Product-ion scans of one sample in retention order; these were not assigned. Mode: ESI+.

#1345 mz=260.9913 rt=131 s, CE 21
- 247.053[999]

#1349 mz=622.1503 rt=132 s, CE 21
- 72.959[659]
- 75.041[831]
- 75.096[763]
- 101.913[809]
- 266.870[999]

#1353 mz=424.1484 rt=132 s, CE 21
- 80.948[587]
- 88.095[331]
- 183.931[352]
- 232.121[355]
- 308.762[999]
- 393.015[777]
- 410.936[981]
- 414.926[370]

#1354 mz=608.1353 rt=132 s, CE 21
- 68.335[417]
- 173.175[298]
- 201.318[323]
- 452.982[999]

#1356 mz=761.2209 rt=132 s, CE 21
- 86.974[93]
- 184.074[413]
- 300.060[116]
- 375.107[91]
- 495.262[99]
- 589.627[95]
- 589.938[105]
- 752.543[102]
- 761.220[999]

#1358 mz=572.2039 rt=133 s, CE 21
- 176.197[273]
- 217.811[303]
- 442.393[304]
- 466.357[328]
- 498.934[999]
- 518.294[360]
- 572.208[357]

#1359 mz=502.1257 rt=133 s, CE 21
- 56.901[825]
- 59.049[949]
- 80.948[837]
- 82.945[755]
- 88.112[999]
- 114.991[892]
- 129.859[752]
- 364.366[762]
- 374.905[833]
- 453.288[858]

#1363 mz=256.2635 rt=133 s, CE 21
- 80.948[28]
- 82.945[10]
- 88.075[7]
- 98.006[5]
- 138.906[6]
- 194.009[43]
- 256.263[999]

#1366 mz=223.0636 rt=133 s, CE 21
- 62.957[20]
- 67.931[19]
- 99.044[69]
- 149.023[43]
- 164.921[65]
- 164.929[29]
- 207.033[90]
- 209.012[32]
- 223.064[999]

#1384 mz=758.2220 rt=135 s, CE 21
- 149.045[70]
- 281.052[179]
- 299.062[288]
- 341.018[98]
- 355.070[112]
- 359.028[139]
- 415.036[123]
- 429.087[87]
- 503.106[94]
- 758.221[999]

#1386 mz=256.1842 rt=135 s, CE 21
- 80.948[95]
- 82.945[37]
- 88.076[23]
- 138.907[26]
- 194.009[121]
- 198.862[38]
- 202.089[29]
- 256.184[999]

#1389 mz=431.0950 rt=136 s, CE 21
- 80.948[64]
- 98.984[46]
- 195.177[47]
- 203.086[204]
- 274.099[187]
- 372.835[45]
- 431.094[999]

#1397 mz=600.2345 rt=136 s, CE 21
- 74.049[868]
- 112.850[945]
- 141.941[843]
- 183.968[999]
- 253.876[804]
- 333.973[999]
- 335.887[889]
- 469.273[952]
- 479.361[881]
- 556.526[859]

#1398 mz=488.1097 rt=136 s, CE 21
- 53.933[637]
- 60.083[676]
- 63.902[576]
- 80.948[999]
- 91.094[655]
- 187.005[627]
- 208.955[593]
- 242.194[673]
- 313.901[619]
- 420.822[674]

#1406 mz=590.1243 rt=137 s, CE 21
- 102.866[844]
- 173.014[735]
- 189.779[804]
- 216.913[916]
- 235.189[999]
- 294.815[795]
- 450.131[777]

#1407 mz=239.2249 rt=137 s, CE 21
- 102.128[999]
- 133.065[148]
- 171.105[146]
- 188.149[117]
- 218.004[120]
- 221.117[217]
- 239.225[185]

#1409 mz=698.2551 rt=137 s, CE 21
- 170.873[177]
- 203.086[999]
- 221.084[447]
- 222.863[176]
- 239.095[437]
- 295.103[455]
- 299.062[331]
- 369.120[304]
- 683.909[182]
- 698.255[914]

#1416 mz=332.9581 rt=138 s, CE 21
- 203.085[325]
- 256.996[145]
- 275.007[957]
- 276.986[365]
- 287.006[169]
- 291.002[661]
- 303.038[359]
- 305.018[999]
- 309.012[90]
- 332.959[618]

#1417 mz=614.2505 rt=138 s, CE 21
- 115.075[999]
- 117.091[555]
- 134.148[504]
- 147.915[513]
- 162.035[483]
- 167.800[453]
- 183.912[453]
- 194.985[423]
- 243.020[440]
- 565.032[500]

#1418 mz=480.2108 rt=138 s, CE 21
- 72.587[391]
- 77.584[424]
- 80.948[648]
- 83.706[499]
- 85.324[443]
- 89.632[539]
- 103.734[398]
- 150.263[394]
- 197.142[416]
- 332.957[999]

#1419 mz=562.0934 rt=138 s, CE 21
- 172.826[208]
- 197.097[198]
- 203.085[999]
- 249.990[225]
- 250.286[197]
- 267.172[208]
- 447.538[192]
- 455.498[204]
- 484.091[215]
- 515.372[192]

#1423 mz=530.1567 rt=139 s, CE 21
- 117.860[801]
- 188.174[684]
- 233.219[758]
- 290.995[999]
- 474.894[809]
- 498.931[913]

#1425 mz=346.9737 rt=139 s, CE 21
- 260.991[156]
- 272.992[85]
- 275.007[51]
- 276.986[65]
- 291.002[999]
- 305.017[999]
- 309.012[68]
- 323.028[43]
- 337.044[35]
- 346.974[198]

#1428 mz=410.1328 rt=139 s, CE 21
- 68.033[174]
- 80.948[378]
- 88.119[171]
- 96.990[166]
- 136.009[186]
- 172.156[200]
- 178.030[180]
- 203.085[999]
- 327.770[199]
- 327.797[176]

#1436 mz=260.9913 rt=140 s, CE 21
- 52.950[205]
- 75.908[168]
- 191.070[435]
- 203.085[999]

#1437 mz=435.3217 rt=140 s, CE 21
- 98.985[337]
- 218.006[292]
- 318.943[999]
- 332.959[719]
- 336.953[333]
- 378.835[340]
- 393.698[315]

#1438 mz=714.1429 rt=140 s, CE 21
- 90.001[618]
- 133.872[653]
- 349.208[662]
- 441.864[671]
- 512.950[999]

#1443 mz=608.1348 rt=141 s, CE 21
- 96.922[531]
- 207.112[614]
- 207.219[598]
- 223.256[679]
- 257.077[652]
- 308.275[536]
- 328.222[576]
- 368.425[586]
- 452.982[999]

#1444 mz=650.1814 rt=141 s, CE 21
- 95.946[190]
- 184.189[207]
- 203.086[999]
- 237.923[197]

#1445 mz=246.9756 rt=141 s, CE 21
- 70.041[209]
- 203.085[999]
- 233.032[857]

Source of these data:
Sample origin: Homo sapiens; human cytomegalovirus
Acquired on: Thermo Orbitrap Exploris 240
Study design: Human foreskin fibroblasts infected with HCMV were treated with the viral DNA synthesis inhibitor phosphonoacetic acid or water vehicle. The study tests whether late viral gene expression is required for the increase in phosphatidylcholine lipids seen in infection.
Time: 72 hours post infection
Method: positive mode, reversed phase C18
Treatment: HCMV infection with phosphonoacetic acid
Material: cultured primary fibroblast cells
Strain: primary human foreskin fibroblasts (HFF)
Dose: 100 ug/mL
Data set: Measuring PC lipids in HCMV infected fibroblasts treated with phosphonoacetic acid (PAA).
